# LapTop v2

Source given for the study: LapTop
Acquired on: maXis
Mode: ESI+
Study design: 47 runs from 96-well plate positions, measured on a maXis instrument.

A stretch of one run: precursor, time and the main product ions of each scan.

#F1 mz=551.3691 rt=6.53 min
1) 131.0876 : 30
2) 153.0553 : 32
3) 161.0618 : 35
4) 175.1491 : 37
5) 333.2081 : 30
6) 395.2293 : 30
7) 491.3176 : 44
8) 492.3184 : 40
9) 548.3664 : 48
10) 549.3778 : 100

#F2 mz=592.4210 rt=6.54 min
1) 171.1108 : 18
2) 184.0764 : 14
3) 305.1883 : 14
4) 311.2804 : 13
5) 455.2591 : 12
6) 551.3333 : 100
7) 552.3361 : 52
8) 589.3289 : 13
9) 589.3905 : 60
10) 590.4160 : 32

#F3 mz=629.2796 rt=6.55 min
1) 157.0267 : 15
2) 189.0164 : 16
3) 243.0993 : 19
4) 261.1085 : 100
5) 262.1129 : 35
6) 409.1252 : 50
7) 410.1323 : 18
8) 507.1951 : 20
9) 592.8877 : 18
10) 627.4086 : 19

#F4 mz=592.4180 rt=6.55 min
1) 193.1232 : 22
2) 267.1554 : 23
3) 311.2553 : 36
4) 461.3270 : 21
5) 551.3325 : 100
6) 552.3463 : 29
7) 553.3510 : 53
8) 589.4144 : 82
9) 590.3228 : 24
10) 590.4019 : 66

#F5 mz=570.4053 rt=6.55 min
1) 128.0634 : 33
2) 301.1421 : 24
3) 313.2375 : 25
4) 348.2694 : 23
5) 382.2325 : 25
6) 404.6941 : 24
7) 499.3879 : 41
8) 567.3492 : 64
9) 568.3682 : 100
10) 568.4218 : 24

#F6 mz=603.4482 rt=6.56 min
1) 138.0559 : 38
2) 163.0744 : 75
3) 283.2594 : 41
4) 302.2070 : 55
5) 359.2239 : 48
6) 477.2942 : 39
7) 487.3299 : 39
8) 570.3745 : 93
9) 600.4356 : 44
10) 601.3845 : 100

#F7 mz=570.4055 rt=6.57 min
1) 317.2090 : 38
2) 321.2374 : 75
3) 360.3308 : 40
4) 377.2803 : 40
5) 551.3182 : 40
6) 553.3624 : 49
7) 567.3691 : 100
8) 567.4281 : 53
9) 568.3010 : 43
10) 568.3615 : 68

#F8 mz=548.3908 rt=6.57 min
1) 165.1532 : 15
2) 223.1289 : 12
3) 317.2045 : 13
4) 343.2162 : 13
5) 389.2631 : 13
6) 443.2764 : 14
7) 545.3427 : 100
8) 545.3922 : 61
9) 546.3467 : 40
10) 546.3992 : 30

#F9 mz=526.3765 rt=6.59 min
1) 102.0683 : 47
2) 107.0855 : 64
3) 121.0962 : 48
4) 184.0742 : 46
5) 319.1961 : 44
6) 341.2102 : 44
7) 387.2499 : 100
8) 413.2621 : 52
9) 425.2838 : 46
10) 524.3341 : 64

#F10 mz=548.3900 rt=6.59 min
1) 171.1066 : 19
2) 198.1324 : 21
3) 262.1514 : 20
4) 269.1358 : 19
5) 533.3430 : 20
6) 545.3444 : 100
7) 545.3831 : 45
8) 545.3978 : 24
9) 546.3542 : 45
10) 546.4025 : 26

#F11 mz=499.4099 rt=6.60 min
1) 113.0911 : 35
2) 148.1285 : 38
3) 162.1438 : 34
4) 181.1045 : 35
5) 202.9846 : 40
6) 218.1136 : 37
7) 223.1514 : 36
8) 265.1446 : 37
9) 383.2792 : 50
10) 497.3521 : 100

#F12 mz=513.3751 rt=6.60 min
1) 93.0224 : 75
2) 140.0798 : 70
3) 171.0963 : 97
4) 279.1580 : 81
5) 397.2731 : 100
6) 399.2805 : 73
7) 399.3138 : 92
8) 415.2838 : 93
9) 428.3116 : 91
10) 511.3365 : 77

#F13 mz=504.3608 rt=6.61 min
1) 60.0436 : 54
2) 121.1013 : 42
3) 181.1216 : 48
4) 185.0110 : 45
5) 233.1117 : 55
6) 293.2171 : 82
7) 501.3218 : 86
8) 501.3401 : 74
9) 501.3791 : 93
10) 502.3645 : 100

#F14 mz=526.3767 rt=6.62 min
1) 187.1468 : 80
2) 196.0637 : 64
3) 227.1255 : 67
4) 233.0776 : 91
5) 249.1477 : 77
6) 321.2365 : 73
7) 431.2799 : 94
8) 507.3719 : 71
9) 523.3276 : 80
10) 523.3582 : 100

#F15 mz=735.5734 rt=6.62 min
1) 271.2112 : 43
2) 288.2175 : 49
3) 435.1786 : 52
4) 437.2049 : 69
5) 451.2455 : 49
6) 529.3517 : 50
7) 547.3546 : 61
8) 653.4266 : 57
9) 732.4720 : 44
10) 733.4732 : 100

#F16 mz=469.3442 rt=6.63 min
1) 117.0931 : 69
2) 140.1527 : 72
3) 172.0782 : 69
4) 200.1472 : 71
5) 224.1577 : 69
6) 259.2392 : 69
7) 275.1619 : 76
8) 285.1837 : 71
9) 296.2193 : 71
10) 467.2939 : 100

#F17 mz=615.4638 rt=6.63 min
1) 119.0862 : 46
2) 203.0490 : 43
3) 227.1374 : 44
4) 345.1591 : 43
5) 345.2035 : 62
6) 365.1426 : 73
7) 505.3516 : 48
8) 545.3537 : 53
9) 612.4139 : 49
10) 613.4151 : 100

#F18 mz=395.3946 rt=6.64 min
1) 105.0687 : 64
2) 117.0711 : 50
3) 119.0891 : 45
4) 131.0839 : 39
5) 143.0809 : 43
6) 145.1003 : 89
7) 157.1024 : 59
8) 159.1164 : 100
9) 173.1357 : 36
10) 199.1471 : 44

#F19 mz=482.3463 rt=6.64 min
1) 123.1208 : 55
2) 151.1089 : 54
3) 201.1597 : 54
4) 203.1778 : 49
5) 449.3381 : 55
6) 463.2829 : 44
7) 479.2888 : 80
8) 479.3441 : 100
9) 480.3124 : 49
10) 480.3440 : 95

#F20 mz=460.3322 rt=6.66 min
1) 109.0995 : 100
2) 111.1183 : 74
3) 119.0862 : 71
4) 229.2166 : 96
5) 263.1711 : 72
6) 278.1389 : 72
7) 285.2459 : 95
8) 420.3201 : 78
9) 457.3540 : 88
10) 458.3449 : 74

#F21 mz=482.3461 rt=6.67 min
1) 137.0579 : 52
2) 163.0923 : 61
3) 227.1421 : 51
4) 293.2154 : 53
5) 437.2657 : 61
6) 467.7891 : 54
7) 479.2292 : 52
8) 479.2838 : 51
9) 479.3470 : 82
10) 480.3549 : 100

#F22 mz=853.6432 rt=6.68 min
1) 185.1329 : 82
2) 278.2053 : 73
3) 339.9626 : 57
4) 373.1973 : 54
5) 389.2395 : 69
6) 427.2105 : 67
7) 533.3240 : 62
8) 851.5258 : 66
9) 851.5497 : 94
10) 851.5611 : 100

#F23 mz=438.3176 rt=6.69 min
1) 107.0848 : 61
2) 167.1089 : 39
3) 193.8952 : 40
4) 207.1022 : 38
5) 247.1311 : 41
6) 255.2066 : 60
7) 396.8759 : 38
8) 421.3382 : 39
9) 435.3025 : 59
10) 436.3192 : 100

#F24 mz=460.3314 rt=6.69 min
1) 109.0964 : 95
2) 135.1240 : 60
3) 141.0016 : 64
4) 143.0896 : 61
5) 154.1323 : 70
6) 191.1829 : 71
7) 213.1169 : 100
8) 253.1190 : 63
9) 443.3963 : 63
10) 458.3683 : 83

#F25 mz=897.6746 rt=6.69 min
1) 293.2052 : 67
2) 339.2554 : 53
3) 427.2131 : 89
4) 433.2853 : 53
5) 437.2953 : 58
6) 613.4187 : 61
7) 893.5711 : 58
8) 894.6110 : 71
9) 895.5508 : 100
10) 895.6050 : 64

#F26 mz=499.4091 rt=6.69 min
1) 109.1026 : 32
2) 174.0955 : 26
3) 187.1080 : 29
4) 197.9283 : 25
5) 223.1261 : 34
6) 291.1488 : 31
7) 327.1897 : 26
8) 341.2251 : 27
9) 496.2605 : 26
10) 497.3588 : 100

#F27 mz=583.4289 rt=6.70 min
1) 207.0728 : 25
2) 207.1194 : 26
3) 296.1888 : 25
4) 315.1519 : 25
5) 325.2651 : 30
6) 427.2301 : 24
7) 487.3261 : 26
8) 515.4045 : 32
9) 580.3703 : 25
10) 581.3658 : 100

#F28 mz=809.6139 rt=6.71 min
1) 125.0000 : 17
2) 166.0643 : 10
3) 184.0730 : 100
4) 290.1655 : 11
5) 427.2146 : 15
6) 467.3224 : 13
7) 477.3293 : 10
8) 496.3578 : 11
9) 806.5476 : 10
10) 807.5160 : 11

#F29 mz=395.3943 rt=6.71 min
1) 105.0683 : 48
2) 115.0558 : 50
3) 117.0707 : 44
4) 131.0867 : 54
5) 144.0952 : 47
6) 145.1001 : 85
7) 157.1017 : 57
8) 159.1177 : 100
9) 173.1309 : 61
10) 255.2103 : 46

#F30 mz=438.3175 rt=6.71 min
1) 147.1132 : 55
2) 173.0945 : 78
3) 221.0249 : 53
4) 251.1464 : 57
5) 261.1833 : 54
6) 356.2116 : 55
7) 391.2899 : 57
8) 401.6798 : 54
9) 405.3188 : 82
10) 435.3129 : 100
